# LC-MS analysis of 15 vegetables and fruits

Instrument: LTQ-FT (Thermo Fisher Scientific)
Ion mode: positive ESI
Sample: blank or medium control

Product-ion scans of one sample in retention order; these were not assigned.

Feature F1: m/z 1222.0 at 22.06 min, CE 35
554.3: 2
555.1: 3
666.4: 8
746.9: 3
765.8: 5
766.8: 4
778.1: 3
779.1: 3
867.6: 5
878.0: 27
889.7: 5
890.3: 5
891.2: 3
977.8: 22
979.0: 4
990.1: 59
991.1: 13
1070.3: 5
1089.9: 100
1091.0: 18
1193.2: 3
1222.0: 87

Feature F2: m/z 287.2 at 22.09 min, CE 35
98.9: 15
121.0: 9
134.9: 10
149.1: 27
162.9: 12
175.2: 8
177.1: 10
189.2: 8
199.0: 24
205.3: 10
213.2: 14
224.9: 42
227.2: 9
229.0: 12
241.1: 12
242.5: 10
245.3: 13
259.1: 9
266.6: 19
269.2: 100
270.6: 50
271.7: 9

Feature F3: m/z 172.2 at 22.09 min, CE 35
59.8: 3
72.8: 3
85.1: 3
87.8: 1
90.0: 2
100.8: 1
112.0: 6
113.2: 2
115.9: 12
120.9: 2
125.9: 4
127.8: 1
130.8: 100
131.8: 1
135.9: 2
148.7: 3
154.1: 37
155.0: 5
162.5: 1

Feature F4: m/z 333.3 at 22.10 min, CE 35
116.9: 14
134.9: 13
141.0: 27
145.1: 5
151.0: 8
175.0: 20
193.0: 100
198.8: 26
211.0: 5
227.3: 13
257.0: 28
259.1: 7
262.3: 7
271.2: 6
274.2: 5
288.7: 6
291.2: 10
291.9: 13
292.9: 5
314.9: 63
315.6: 5
324.4: 5

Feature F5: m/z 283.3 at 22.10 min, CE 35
88.9: 6
108.9: 10
133.0: 15
135.1: 8
148.9: 9
170.9: 7
171.9: 5
176.9: 26
195.1: 4
198.9: 10
213.2: 11
227.1: 5
241.1: 29
241.9: 9
247.0: 28
251.1: 7
255.2: 7
264.5: 6
265.2: 100
266.0: 6
267.1: 33
268.0: 6

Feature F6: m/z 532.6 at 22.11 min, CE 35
221.2: 3
281.3: 2
282.3: 100
283.4: 17
297.9: 7
308.9: 3
323.4: 2
392.3: 3
434.6: 4
440.9: 5
486.7: 7
489.0: 4
513.9: 2
515.0: 17
532.9: 8

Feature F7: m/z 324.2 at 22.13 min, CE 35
212.1: 3
268.1: 100

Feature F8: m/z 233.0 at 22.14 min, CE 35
176.9: 3
191.8: 100
194.9: 2
209.7: 14
215.1: 3
217.8: 14

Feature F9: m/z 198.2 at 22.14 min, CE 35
66.9: 16
68.9: 62
70.9: 16
72.0: 19
78.9: 24
80.9: 46
82.9: 100
85.9: 19
92.8: 30
95.0: 48
97.0: 88
100.0: 31
106.9: 50
111.0: 39
114.0: 25
121.0: 57
125.0: 24
128.0: 29
135.1: 17
156.0: 16
163.1: 14
180.1: 29

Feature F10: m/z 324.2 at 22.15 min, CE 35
212.1: 1
213.1: 3
268.1: 32
269.1: 100
283.9: 2
306.5: 3
307.1: 3
308.3: 3

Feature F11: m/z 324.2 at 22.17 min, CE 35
212.0: 3
268.1: 100
279.0: 1

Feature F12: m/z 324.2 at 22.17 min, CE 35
212.0: 3
213.0: 2
246.4: 1
268.1: 32
269.2: 100
280.0: 1
283.5: 2
297.3: 1
307.1: 4
308.3: 3

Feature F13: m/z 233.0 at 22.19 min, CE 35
176.9: 2
191.8: 100
194.8: 2
209.8: 13
215.0: 5
217.9: 14

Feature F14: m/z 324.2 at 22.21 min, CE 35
212.1: 3
268.1: 100
279.0: 1

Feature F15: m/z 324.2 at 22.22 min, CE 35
212.2: 2
213.1: 3
266.2: 1
268.1: 26
269.1: 100
280.1: 1
283.0: 1
307.1: 4
308.3: 2

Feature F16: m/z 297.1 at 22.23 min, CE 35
239.1: 2
255.9: 2
265.1: 1
279.2: 11
281.0: 100

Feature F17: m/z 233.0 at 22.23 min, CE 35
176.8: 3
186.9: 1
188.9: 1
191.8: 100
194.9: 2
209.9: 11
215.0: 4
217.9: 13

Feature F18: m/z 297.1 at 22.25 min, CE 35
239.2: 1
255.6: 4
261.2: 2
279.3: 5
281.0: 100

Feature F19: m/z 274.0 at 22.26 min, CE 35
80.9: 21
92.9: 15
108.9: 17
121.1: 16
135.0: 17
149.1: 89
164.1: 18
177.0: 46
189.1: 26
190.7: 22
203.2: 41
215.1: 31
217.1: 57
228.6: 28
231.0: 21
232.2: 27
232.9: 48
245.1: 21
250.8: 16
252.9: 17
255.4: 47
256.0: 100

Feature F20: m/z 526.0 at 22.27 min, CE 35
176.9: 19
195.0: 18
219.0: 11
235.2: 13
257.0: 12
260.9: 22
283.1: 59
298.2: 22
305.3: 11
323.3: 19
327.1: 30
367.2: 14
437.2: 19
452.3: 15
481.2: 21
482.6: 14
487.9: 20
489.7: 15
490.7: 10
507.7: 50
509.0: 33
525.7: 100

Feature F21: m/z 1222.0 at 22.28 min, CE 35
543.1: 4
665.9: 4
758.0: 6
766.9: 4
778.1: 12
778.9: 4
782.9: 3
865.7: 5
869.8: 3
878.0: 40
878.8: 3
890.0: 12
891.1: 8
969.9: 4
977.9: 34
978.9: 5
989.9: 51
991.0: 20
1070.3: 7
1089.9: 100
1091.0: 26
1222.0: 67

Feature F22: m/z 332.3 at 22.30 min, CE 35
134.8: 16
166.1: 4
179.2: 5
185.9: 4
197.8: 12
199.2: 4
202.2: 3
248.3: 4
250.9: 5
252.9: 7
256.1: 10
272.1: 8
275.1: 5
286.4: 15
287.2: 3
290.8: 32
291.7: 19
308.4: 5
309.8: 7
313.9: 100
314.8: 31
316.9: 7

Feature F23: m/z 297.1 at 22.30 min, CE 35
239.1: 2
251.1: 1
255.1: 1
256.0: 4
261.3: 2
273.7: 1
279.1: 8
281.0: 100
285.2: 1

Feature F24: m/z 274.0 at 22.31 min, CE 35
119.1: 38
121.1: 19
123.0: 16
134.9: 25
148.9: 82
160.0: 19
163.0: 100
171.3: 24
175.1: 38
177.1: 17
177.8: 20
186.0: 64
189.1: 25
191.3: 39
201.2: 31
202.2: 19
203.1: 43
217.2: 67
232.9: 60
255.1: 34
256.0: 84
265.7: 20

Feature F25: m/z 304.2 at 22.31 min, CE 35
95.0: 6
117.1: 5
152.9: 4
177.2: 3
199.1: 9
202.2: 10
225.2: 7
248.5: 11
259.0: 23
260.1: 7
261.2: 6
262.8: 100
263.9: 40
276.5: 9
277.2: 7
280.7: 15
281.7: 8
283.6: 4
285.9: 82
286.9: 62
288.1: 9
288.8: 4

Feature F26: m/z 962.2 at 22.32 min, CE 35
962.2: 100

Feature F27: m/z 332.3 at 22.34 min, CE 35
113.0: 3
122.9: 6
160.3: 3
163.0: 5
181.3: 3
190.6: 3
220.9: 3
222.7: 4
231.9: 3
253.0: 6
255.9: 10
256.9: 4
273.4: 4
276.1: 4
286.0: 6
287.0: 5
288.0: 5
289.4: 9
290.9: 12
296.2: 3
313.9: 100
315.0: 22

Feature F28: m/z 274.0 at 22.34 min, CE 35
109.0: 16
121.0: 26
133.1: 8
134.9: 11
147.1: 17
149.0: 12
159.1: 8
163.0: 29
176.9: 13
178.2: 18
189.1: 25
190.0: 11
191.0: 13
212.8: 7
214.9: 12
217.1: 100
228.6: 15
232.9: 28
245.6: 8
255.4: 55
256.1: 69
274.0: 10

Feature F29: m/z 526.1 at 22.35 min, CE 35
177.1: 16
178.3: 11
205.2: 22
257.1: 18
279.0: 31
283.2: 14
293.1: 21
302.0: 9
327.3: 58
340.9: 13
367.2: 90
399.1: 16
409.5: 24
413.0: 10
463.3: 13
466.3: 15
479.8: 13
505.9: 26
507.8: 64
508.8: 100
509.6: 22
511.7: 88

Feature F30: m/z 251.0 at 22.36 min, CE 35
77.0: 2
88.7: 4
98.9: 2
117.0: 4
121.0: 2
135.0: 4
152.9: 2
172.9: 3
174.3: 4
175.0: 7
176.6: 2
181.0: 2
191.2: 2
195.1: 5
209.5: 13
210.1: 21
215.0: 2
223.1: 11
233.0: 100
235.0: 9
236.1: 2
251.0: 2

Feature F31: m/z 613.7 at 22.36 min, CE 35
221.1: 20
307.3: 100
308.2: 28
309.2: 16
327.1: 11
349.3: 74
396.8: 27
417.0: 16
455.3: 42
472.8: 24
479.0: 37
509.9: 17
552.8: 20
567.7: 15
568.5: 11
569.4: 49
572.5: 23
577.4: 26
595.4: 10
596.3: 46
597.6: 35
610.9: 12

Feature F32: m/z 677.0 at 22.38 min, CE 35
271.2: 61
351.6: 18
378.0: 31
489.9: 19
606.3: 24
607.7: 39
630.7: 29
635.3: 80
676.9: 100

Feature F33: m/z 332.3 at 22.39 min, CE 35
128.1: 4
131.2: 5
137.1: 5
138.9: 6
199.0: 7
244.8: 4
252.9: 11
254.0: 6
269.2: 11
276.1: 6
279.0: 6
287.0: 8
290.8: 9
291.8: 7
296.0: 5
300.0: 4
305.4: 15
313.7: 100
314.9: 37
317.2: 9
318.3: 6
320.1: 8

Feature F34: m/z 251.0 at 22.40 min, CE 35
109.1: 3
116.9: 9
134.9: 5
142.9: 3
167.2: 4
169.1: 5
174.9: 14
189.5: 3
191.0: 11
194.8: 9
204.9: 26
207.0: 6
208.9: 10
209.9: 43
215.2: 8
222.0: 4
223.0: 6
226.6: 4
227.7: 12
233.0: 100
234.9: 12
250.8: 18

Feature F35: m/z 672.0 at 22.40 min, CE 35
221.1: 10
415.4: 11
441.6: 11
455.2: 100
472.8: 23
477.9: 12
531.2: 77
635.0: 21
653.8: 39

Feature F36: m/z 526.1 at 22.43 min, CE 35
221.1: 12
239.0: 18
301.6: 10
309.2: 100
327.2: 32
341.3: 24
367.0: 45
385.3: 31
393.6: 15
399.7: 12
437.9: 15
462.4: 12
463.3: 15
479.7: 19
480.4: 12
481.2: 20
481.8: 17
484.7: 43
506.9: 14
507.9: 42
508.8: 89
526.5: 17

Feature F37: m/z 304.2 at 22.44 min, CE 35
111.1: 4
163.0: 3
165.2: 5
181.9: 4
195.0: 7
195.9: 4
199.0: 7
204.1: 3
215.0: 6
219.4: 3
227.7: 6
240.7: 3
247.9: 3
260.0: 3
262.8: 100
263.8: 23
274.3: 3
276.9: 8
277.5: 4
280.8: 11
286.2: 75
287.2: 44

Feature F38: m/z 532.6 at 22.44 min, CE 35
167.0: 6
280.5: 2
282.3: 100
283.4: 7
328.1: 12
459.3: 3
486.1: 5
486.8: 10
487.5: 7
488.3: 7
504.2: 6
510.5: 6
511.9: 5
514.9: 23
532.7: 11

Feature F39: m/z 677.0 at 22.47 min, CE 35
192.2: 65
253.2: 51
324.7: 42
334.2: 34
370.5: 30
443.1: 61
491.0: 22
631.5: 24
633.0: 51
636.2: 100
641.5: 33
656.7: 79
659.6: 31
677.4: 37

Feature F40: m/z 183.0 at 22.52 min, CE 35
105.0: 2
141.8: 100
159.7: 1
164.9: 5

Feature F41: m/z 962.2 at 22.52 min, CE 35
865.1: 78
904.0: 69
927.7: 33
941.5: 100
943.6: 34

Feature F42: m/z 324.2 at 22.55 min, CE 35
212.1: 4
268.1: 100
279.0: 1
282.9: 1

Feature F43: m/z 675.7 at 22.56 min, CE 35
352.4: 30
421.2: 47
437.4: 21
629.5: 34
630.2: 32
676.1: 100

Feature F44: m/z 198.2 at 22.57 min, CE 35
66.9: 18
68.9: 52
71.8: 11
78.9: 24
80.9: 25
82.9: 100
84.9: 11
85.9: 14
93.0: 47
94.9: 46
96.9: 82
99.9: 35
106.8: 60
110.0: 12
111.0: 43
114.0: 34
121.0: 41
125.0: 21
128.1: 22
134.9: 12
156.2: 17
180.1: 21

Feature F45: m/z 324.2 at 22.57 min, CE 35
212.1: 2
213.1: 3
268.1: 28
269.1: 100
279.0: 1
283.9: 2
306.6: 1
307.2: 3
308.2: 1

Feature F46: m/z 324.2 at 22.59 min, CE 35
212.0: 3
268.1: 100

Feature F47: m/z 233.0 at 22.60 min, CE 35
176.8: 3
191.8: 100
194.9: 2
209.8: 13
214.9: 3
217.9: 12

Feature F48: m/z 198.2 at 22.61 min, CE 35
66.9: 21
68.9: 42
71.8: 21
78.9: 16
80.9: 57
82.8: 100
85.9: 19
93.0: 44
94.8: 45
96.0: 11
97.0: 70
99.9: 32
107.0: 36
108.9: 17
111.0: 30
113.9: 33
120.9: 35
128.0: 28
135.0: 12
156.1: 15
163.1: 10
180.1: 16

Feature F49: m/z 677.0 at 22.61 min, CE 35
343.4: 24
576.7: 73
589.5: 22
622.5: 45
631.5: 28
632.7: 45
640.8: 100
657.7: 14
658.5: 19

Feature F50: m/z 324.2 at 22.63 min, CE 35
212.0: 3
268.1: 100
278.9: 1

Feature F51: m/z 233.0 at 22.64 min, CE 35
176.9: 3
191.7: 100
194.8: 2
209.8: 13
215.0: 2
217.9: 12

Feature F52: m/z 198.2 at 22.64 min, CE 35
67.0: 13
68.9: 45
70.9: 15
78.9: 16
80.9: 60
82.9: 100
85.9: 24
93.0: 32
95.0: 46
97.0: 80
100.0: 28
106.1: 15
107.0: 48
109.1: 12
111.0: 42
114.0: 27
120.9: 46
124.9: 17
128.1: 24
134.9: 15
163.1: 18
180.1: 17

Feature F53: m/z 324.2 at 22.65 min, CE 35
212.0: 1
213.1: 2
266.3: 1
268.1: 34
269.1: 100
279.2: 2
279.9: 1
284.0: 3
307.1: 6
308.4: 2

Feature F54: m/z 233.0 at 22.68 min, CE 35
176.8: 3
191.8: 100
194.8: 3
209.8: 13
215.0: 3
218.0: 13

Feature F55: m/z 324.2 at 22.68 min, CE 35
212.0: 2
213.1: 3
268.1: 33
269.2: 100
280.0: 2
283.3: 1
284.1: 1
306.7: 2
307.3: 3
308.4: 1

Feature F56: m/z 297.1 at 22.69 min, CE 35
239.2: 2
240.1: 1
253.0: 1
255.6: 5
279.0: 14
281.0: 100

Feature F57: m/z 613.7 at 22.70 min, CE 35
174.9: 27
303.2: 30
306.3: 37
307.3: 64
308.5: 32
309.5: 13
349.3: 49
353.4: 31
355.4: 15
397.0: 16
415.4: 31
455.1: 100
567.5: 19
569.2: 20
578.1: 19
578.8: 15
595.6: 50
600.0: 37
604.2: 33

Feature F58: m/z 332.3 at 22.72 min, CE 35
110.7: 4
126.4: 5
137.0: 3
172.0: 3
177.9: 4
189.8: 6
190.9: 2
206.2: 2
218.9: 2
245.0: 2
253.0: 2
255.9: 9
270.3: 4
276.8: 4
283.7: 2
287.1: 3
289.0: 2
290.6: 12
291.6: 11
304.5: 4
313.8: 100
325.7: 2

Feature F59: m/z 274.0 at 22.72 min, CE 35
124.0: 25
135.0: 34
145.0: 21
149.1: 78
159.0: 21
163.1: 100
164.1: 42
175.1: 40
177.0: 100
189.2: 56
190.0: 28
202.7: 30
203.3: 94
204.2: 28
206.2: 23
216.8: 47
218.2: 28
229.3: 32
233.0: 65
250.9: 23
255.3: 59
256.1: 67

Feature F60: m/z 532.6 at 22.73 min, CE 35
177.2: 7
227.3: 4
280.3: 2
282.4: 100
283.5: 22
289.1: 4
294.0: 5
371.1: 8
386.5: 5
404.0: 3
405.0: 3
426.1: 10
433.1: 12
487.2: 13
488.9: 4
505.8: 4
513.8: 5
514.9: 13
532.6: 38
